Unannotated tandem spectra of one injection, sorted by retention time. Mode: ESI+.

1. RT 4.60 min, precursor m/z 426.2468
99.0452, 100%; 133.0853, 66%; 155.0689, 47%; 210.1121, 44%; 185.1287, 39%
144.0798, 38%; 122.0681, 36%; 129.0565, 34%; 177.1116, 33%; 120.0821, 32%

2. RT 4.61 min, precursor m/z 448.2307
448.2296, 100%; 173.1294, 9%; 393.2145, 8%; 120.0825, 8%; 446.2247, 7%
126.0572, 7%; 445.2172, 7%; 133.0868, 7%; 437.2383, 7%; 180.1030, 6%

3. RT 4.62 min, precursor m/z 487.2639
487.2641, 100%; 484.7575, 32%; 484.2581, 24%; 229.1567, 17%; 393.2074, 10%
144.0763, 10%; 405.2029, 9%; 215.1392, 9%; 197.1313, 8%; 136.0771, 8%

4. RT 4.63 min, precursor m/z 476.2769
229.1556, 100%; 120.0820, 40%; 230.1598, 16%; 219.1492, 11%; 183.1505, 7%
393.2136, 6%; 133.0857, 6%; 177.1120, 6%; 405.2097, 6%; 305.1564, 5%

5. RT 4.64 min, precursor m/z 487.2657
487.2628, 100%; 229.1561, 44%; 484.2552, 27%; 120.0832, 21%; 484.7631, 21%
485.2621, 19%; 215.1387, 18%; 177.1092, 18%; 180.0992, 13%; 437.2404, 13%

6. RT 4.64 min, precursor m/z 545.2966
545.2899, 100%; 133.0869, 66%; 111.0449, 32%; 542.7864, 27%; 217.1062, 26%
155.0715, 25%; 287.1498, 24%; 177.1118, 21%; 393.2061, 21%; 285.1339, 20%

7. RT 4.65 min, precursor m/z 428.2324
180.1018, 100%; 428.2332, 94%; 426.2209, 28%; 99.0482, 23%; 410.2339, 23%
133.0884, 23%; 157.1318, 20%; 132.0807, 19%; 136.0832, 18%; 237.0082, 18%

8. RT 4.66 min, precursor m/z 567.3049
567.3036, 100%; 564.7986, 25%; 564.2949, 24%; 565.2990, 13%; 261.1306, 9%
133.0864, 9%; 217.1071, 7%; 305.1609, 6%; 349.1848, 6%; 565.8029, 6%

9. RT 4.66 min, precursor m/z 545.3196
133.0873, 100%; 177.1130, 76%; 243.1246, 46%; 137.0594, 38%; 195.1197, 32%
287.1516, 31%; 155.0708, 30%; 542.7787, 28%; 120.0832, 27%; 199.0942, 24%

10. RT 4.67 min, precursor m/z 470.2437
470.2439, 100%; 467.2360, 8%; 393.2095, 5%; 467.7331, 4%; 305.1592, 4%
445.2186, 4%; 391.1958, 3%; 468.2419, 3%; 249.1157, 3%; 159.0909, 3%

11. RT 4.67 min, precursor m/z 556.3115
349.1862, 100%; 261.1331, 79%; 133.0874, 79%; 393.2115, 78%; 173.0800, 71%
437.2360, 68%; 305.1554, 65%; 481.2692, 56%; 155.0712, 52%; 213.1636, 46%

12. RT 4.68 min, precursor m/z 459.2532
133.0864, 100%; 393.2103, 94%; 435.2224, 88%; 305.1594, 77%; 347.1699, 72%
437.2380, 69%; 99.0458, 63%; 391.1975, 63%; 177.1116, 58%; 349.1830, 58%

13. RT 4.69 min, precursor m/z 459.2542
393.2106, 100%; 133.0872, 80%; 185.1658, 73%; 347.1733, 73%; 437.2392, 70%
419.2235, 70%; 177.1147, 60%; 305.1563, 57%; 137.0603, 56%; 435.2242, 53%

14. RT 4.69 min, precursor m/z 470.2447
470.2437, 100%; 347.1718, 9%; 150.0568, 6%; 467.7373, 6%; 281.1303, 6%
151.0575, 5%; 136.0759, 4%; 349.1810, 4%; 435.2296, 4%; 467.2344, 4%

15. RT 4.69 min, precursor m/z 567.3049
567.3018, 100%; 564.2945, 24%; 564.7950, 21%; 133.0864, 15%; 437.2354, 14%
565.2984, 13%; 177.1143, 11%; 393.2108, 10%; 565.7977, 9%; 111.0441, 7%

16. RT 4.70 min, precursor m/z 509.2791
509.2790, 100%; 506.7694, 23%; 506.2732, 19%; 136.0771, 13%; 493.2672, 13%
120.0809, 12%; 349.1880, 11%; 393.2126, 11%; 475.2685, 11%; 507.2773, 11%

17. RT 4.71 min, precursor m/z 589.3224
589.3171, 100%; 586.8085, 28%; 586.3069, 21%; 587.3074, 9%; 133.0871, 9%
349.1821, 5%; 305.1593, 5%; 243.1261, 4%; 137.0607, 4%; 587.8165, 4%

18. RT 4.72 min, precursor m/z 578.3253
393.2141, 100%; 437.2427, 91%; 261.1339, 86%; 305.1586, 71%; 481.2670, 55%
349.1841, 50%; 155.0721, 46%; 111.0439, 42%; 133.0880, 42%; 173.0820, 37%

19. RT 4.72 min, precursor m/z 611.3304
611.3300, 100%; 608.3234, 14%; 608.8190, 14%; 437.2373, 11%; 609.3166, 9%
305.1606, 8%; 133.0865, 6%; 470.2691, 6%; 349.1838, 6%; 525.2990, 6%

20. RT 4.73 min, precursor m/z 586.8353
133.0872, 100%; 437.2427, 56%; 349.1849, 55%; 393.2122, 46%; 305.1596, 43%
261.1338, 35%; 111.0476, 34%; 177.1137, 34%; 481.2657, 34%; 199.0984, 29%

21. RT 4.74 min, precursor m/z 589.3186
589.3167, 100%; 586.3098, 20%; 586.8063, 15%; 587.3152, 9%; 133.0869, 9%
393.2125, 7%; 437.2383, 7%; 177.1111, 5%; 349.1874, 5%; 305.1602, 4%

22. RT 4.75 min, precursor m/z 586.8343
393.2132, 100%; 133.0866, 89%; 305.1598, 74%; 349.1844, 55%; 261.1314, 53%
437.2394, 43%; 177.1134, 40%; 111.0447, 34%; 217.1055, 32%; 306.1584, 30%

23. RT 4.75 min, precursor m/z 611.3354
611.3292, 100%; 608.8254, 19%; 133.0878, 16%; 609.3216, 15%; 608.3220, 12%
177.1146, 10%; 331.1775, 10%; 349.1876, 8%; 155.0709, 7%; 137.0619, 6%

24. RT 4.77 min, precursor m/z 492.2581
492.2574, 100%; 120.0823, 9%; 489.7503, 8%; 229.1543, 7%; 481.2692, 7%
110.0724, 7%; 349.1885, 5%; 133.0905, 5%; 490.2585, 5%; 233.1651, 5%

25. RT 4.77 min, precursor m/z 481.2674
120.0823, 100%; 99.0466, 90%; 347.1692, 90%; 436.2258, 86%; 303.1491, 84%
435.2248, 83%; 136.0783, 81%; 349.1866, 81%; 437.2418, 81%; 393.2130, 79%

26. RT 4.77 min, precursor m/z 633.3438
633.3441, 100%; 630.8368, 18%; 630.3352, 13%; 631.3381, 9%; 437.2414, 7%
393.2107, 6%; 133.0861, 5%; 349.1844, 5%; 525.2945, 5%; 481.2631, 4%

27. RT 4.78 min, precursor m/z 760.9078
201.1241, 100%; 173.1305, 79%; 219.1359, 47%; 229.1225, 39%; 173.0958, 30%
344.1430, 26%; 202.1281, 22%; 445.1940, 20%; 581.3029, 20%; 200.1036, 19%

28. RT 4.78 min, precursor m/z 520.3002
120.0832, 100%; 133.0896, 86%; 349.1876, 77%; 177.1124, 74%; 136.0765, 71%
196.1096, 64%; 393.2128, 63%; 481.2633, 49%; 305.1584, 46%; 493.2639, 43%

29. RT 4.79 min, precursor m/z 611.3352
611.3323, 100%; 608.8248, 17%; 608.3218, 14%; 609.3271, 11%; 133.0883, 7%
345.1825, 5%; 305.1588, 5%; 437.2395, 5%; 261.1313, 5%; 393.2122, 4%

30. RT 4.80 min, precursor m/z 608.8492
133.0874, 100%; 437.2405, 58%; 305.1601, 53%; 470.2700, 51%; 393.2142, 48%
177.1135, 43%; 349.1867, 40%; 344.1762, 32%; 481.2670, 32%; 261.1328, 30%

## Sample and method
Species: Homo sapiens
Instrument: maXis
Study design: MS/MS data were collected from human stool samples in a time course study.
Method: maXis instrument, MS/MS
Material: stool
Dataset: Human Stool Study from Human Stool
